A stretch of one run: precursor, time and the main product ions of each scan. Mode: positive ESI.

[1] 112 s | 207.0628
100.9239 46
100.9302 48
107.0563 36
107.0629 35
128.9866 31
132.0192 32
148.0041 36
149.0102 44
149.0180 100
149.0257 98
149.0335 36
162.0198 35
162.0278 61
162.0359 46
163.0399 33
163.0480 31
165.0409 29
165.0490 58
165.0572 48
192.0231 29
192.0320 42
192.0408 39

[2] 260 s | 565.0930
165.0573 32
181.0861 21
193.0543 23
195.0182 22
209.0440 26
339.0871 29
345.0894 22
355.0707 100
382.0604 24
392.0558 27
399.0660 28
413.1179 26
414.1124 39
415.1082 20
431.0312 31
457.0172 33
486.1694 21
510.1228 26
547.0883 39
551.1362 23
565.0892 41

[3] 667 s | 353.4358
95.0715 50
95.0777 100
95.0839 94
95.0901 45
97.0885 61
97.0947 80
97.1010 59
100.0710 55
100.0773 59
111.1158 48
124.1146 46
124.1217 64
124.1288 50
263.2359 38
265.2697 42
280.2037 45
280.2143 41
282.2805 39
309.1731 44
311.1416 49
311.1529 79
311.1641 65

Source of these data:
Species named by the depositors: Fungi
MS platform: micrOTOF
Preparation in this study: Crude extracts of fungal pure cultures analysed by UPLC-HR-ESI-MS/MS on a micrOTOF instrument.
Study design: Crude extracts of fungal strains isolated from the root endosphere of various plant species across Europe were profiled by UPLC-HR-ESI-MS/MS for chemotaxonomy. Each run is a different strain grown in pure culture, so there is no designed comparison between conditions.
Method: UPLC-HR-ESI-MS/MS micrOTOF
Setting: root endosphere of plants, Europe
Material: crude extract of pure culture
Dataset: Metabolomics-based chemotaxonomy of root endophytic fungi - UPLC-HR-ESI-MS/MS dataset
Repository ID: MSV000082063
